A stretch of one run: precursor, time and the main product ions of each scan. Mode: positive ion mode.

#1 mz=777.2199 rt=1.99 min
110.0600 5
123.0440 5
137.0472 5
138.0549 4
153.0544 6
166.0499 84
181.0369 13
194.0448 100
196.0603 58
212.0554 35
224.0555 96
242.0658 20

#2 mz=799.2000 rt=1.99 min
185.0421 76
191.0553 13
203.0526 15
231.0475 45
396.0901 15
426.1008 100

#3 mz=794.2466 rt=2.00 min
153.0543 4
166.0499 16
181.0368 10
194.0448 18
196.0604 61
212.0554 10
224.0554 100
242.0658 51

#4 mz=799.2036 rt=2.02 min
185.0421 63
191.0554 10
203.0528 14
231.0475 42
396.0899 15
426.1007 100

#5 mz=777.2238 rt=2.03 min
110.0599 5
123.0440 4
166.0500 87
181.0366 6
194.0448 100
196.0607 60
212.0554 40
224.0556 85
242.0658 22

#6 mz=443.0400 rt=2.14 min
81.9469 5
84.9598 100
102.9700 12
105.0749 5
117.1361 6
194.0121 7
206.0899 7
209.0002 8
224.0225 26
240.0183 29
242.0339 8
258.0288 9
268.0109 7
277.9968 33
293.9060 5
296.0065 35
304.9529 6
339.3372 6
367.8329 6
369.2304 6

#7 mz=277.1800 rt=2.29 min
87.0442 57
109.2353 4
116.4282 4
158.0812 17
172.0969 100

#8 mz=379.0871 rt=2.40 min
83.0104 15
84.0179 4
95.0103 51
96.0182 41
97.0260 58
107.0103 8
110.0335 5
111.0415 7
112.0123 5
113.0209 46
114.0286 17
125.0213 42
127.0367 35
128.0448 15
139.0362 7
141.0521 60
151.0364 9
156.0397 13
157.0471 49
158.0547 7
168.0394 7
169.0471 100
185.0414 4
186.0497 8
216.0283 5
379.0867 18

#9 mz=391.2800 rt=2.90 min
149.0235 100
166.0500 11
167.0341 10
194.0444 6

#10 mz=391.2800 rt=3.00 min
149.0233 100
166.0496 11
167.0337 11
194.0446 9

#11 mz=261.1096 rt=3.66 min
110.1493 5
118.9351 6
174.0837 6
175.0332 6
261.1089 100

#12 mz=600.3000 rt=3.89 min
95.0856 4
168.0838 5
258.2013 5
270.1025 4
275.1996 5
282.1512 22
350.2158 7
351.1970 4
368.2247 7
384.1719 29
385.1768 5
453.2406 100
455.5341 4
600.2979 5

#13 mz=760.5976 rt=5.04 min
86.0965 13
125.0000 5
184.0733 100
236.1482 8
760.6047 10

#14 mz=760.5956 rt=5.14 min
86.0965 11
125.0000 6
184.0733 100
236.1489 9
760.6055 12

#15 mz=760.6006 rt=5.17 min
86.0965 11
125.0000 5
184.0734 100
236.1492 9
498.3777 5
760.6057 11

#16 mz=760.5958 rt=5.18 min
86.0965 11
125.0001 6
184.0734 100
236.1496 8
480.3687 4
498.3749 7
760.6053 12

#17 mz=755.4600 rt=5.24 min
124.9374 2
136.8949 2
156.9642 23
184.0732 5
196.9951 8
304.2661 2
325.2116 27
361.0290 2
453.2357 12
475.2202 24
755.4604 100

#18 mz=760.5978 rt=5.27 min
86.0965 10
124.9997 6
184.0734 100
236.1491 12
498.3784 7
760.6053 14

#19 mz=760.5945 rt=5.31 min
86.0965 11
124.9999 5
184.0734 100
236.1491 18
480.3677 6
498.3795 9

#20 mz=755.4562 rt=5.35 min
81.0702 1
123.0555 1
124.9375 5
156.9640 20
172.8163 1
184.0740 2
196.9958 7
272.3016 1
325.2109 23
453.2377 16
475.2191 30
600.5089 3
606.4448 2
755.4600 100

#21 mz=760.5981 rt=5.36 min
86.0965 9
124.9999 5
184.0733 100
236.1493 18
480.3690 5
498.3787 9
760.6068 20

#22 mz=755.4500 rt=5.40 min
124.9376 5
156.9638 19
184.0731 2
196.9948 6
256.8670 1
325.2104 23
419.1913 2
453.2373 11
475.2203 23
600.5117 2
614.9648 1
615.4229 1
755.4600 100

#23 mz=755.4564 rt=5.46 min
124.9376 6
156.9637 14
184.0733 2
196.9957 7
254.8306 1
325.2111 27
453.2381 16
475.2204 26
755.4602 100

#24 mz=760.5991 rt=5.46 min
86.0965 10
124.9998 6
144.1019 5
184.0733 100
236.1492 32
480.3679 9
498.3786 17
760.6078 35

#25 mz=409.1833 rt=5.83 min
116.0528 77
172.1154 100
204.0875 24

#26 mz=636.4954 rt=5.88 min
87.0439 7
205.1699 21
244.1701 8
262.1800 18
271.1809 6
289.1903 51
317.1857 51
335.1961 100

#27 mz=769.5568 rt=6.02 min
242.1540 19
243.1380 13
260.1644 21
261.1484 8
270.1487 22
288.1592 41
298.1436 8
306.1686 29
316.1533 17
334.1647 98
352.1755 100
408.2390 31

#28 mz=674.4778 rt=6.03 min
114.0507 5
129.9623 4
156.0519 5
210.1845 5
211.0965 9
221.0794 6
239.0909 100
257.1017 11
264.1560 4
299.1118 5
313.2122 4

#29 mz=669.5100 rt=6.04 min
98.9411 5
164.1076 5
208.1336 58
230.1171 6
248.1286 10
250.1433 100
276.1227 9
294.1330 95
306.2067 22
312.1447 48
350.1955 23
471.0126 4
486.7280 5

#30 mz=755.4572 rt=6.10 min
83.0529 2
124.9373 6
156.9638 23
158.9110 2
186.7780 2
196.9947 7
325.2110 32
453.2387 14
475.2180 31
755.4598 100

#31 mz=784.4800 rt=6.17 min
91.8928 6
121.8336 6
124.9373 11
167.9798 39
185.9913 9
325.2112 11
439.2213 13
461.2011 11
504.2443 9
697.5234 9
742.9001 7
784.4812 100

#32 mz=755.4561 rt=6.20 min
86.8964 2
87.0049 2
110.9849 2
124.9377 4
156.9640 20
196.9956 8
280.1877 2
325.2100 22
328.1479 2
356.8173 2
453.2336 14
475.2197 23
600.5107 2
755.4598 100

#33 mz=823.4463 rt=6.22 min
143.9044 4
156.9638 9
325.2123 20
325.2926 4
453.2399 7
466.8515 4
475.2199 22
639.8034 5
755.4583 100
785.0778 5

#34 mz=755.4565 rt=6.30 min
114.9742 2
124.9373 8
130.1029 2
156.9639 23
196.9949 8
227.2774 2
236.2314 2
238.7360 2
325.2112 32
340.3873 2
356.3221 2
369.3255 2
453.2374 16
475.2189 25
755.4596 100

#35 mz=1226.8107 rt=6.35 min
203.1071 13
219.1743 10
259.1690 100

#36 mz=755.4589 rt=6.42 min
107.9729 2
124.9375 2
156.9636 18
170.1914 1
196.9951 6
202.0001 1
252.0724 2
277.8916 2
325.2105 21
453.2390 7
475.2194 22
755.4603 100

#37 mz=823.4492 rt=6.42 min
156.9638 8
325.2102 21
332.1475 8
350.1585 5
453.2363 8
475.2181 18
755.4596 100

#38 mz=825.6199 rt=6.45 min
242.1534 10
260.1631 10
270.1478 16
288.1586 28
306.1692 24
316.1535 22
334.1642 70
352.1756 100
757.4550 6

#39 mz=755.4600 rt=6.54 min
100.0413 2
124.9375 8
136.8802 2
156.9637 26
190.9526 2
196.9946 3
225.9898 2
276.2576 2
325.2111 30
401.3774 2
421.6718 2
453.2400 14
475.2174 25
521.2912 2
538.0561 2
596.9969 2
685.4283 2
697.4487 2
755.4604 100

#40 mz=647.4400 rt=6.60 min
103.8573 4
196.9895 5
211.0603 10
367.1097 10
423.1725 21
474.2873 6
479.2351 34
535.2961 36
587.4247 8
591.3597 43
647.4370 100

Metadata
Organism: Zea mays
Acquired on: Q-Exactive
Preparation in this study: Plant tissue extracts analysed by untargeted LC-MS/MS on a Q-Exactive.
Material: root
Treatment: uninoculated control
Time: time point T3
Dataset: Corn Time Laps II
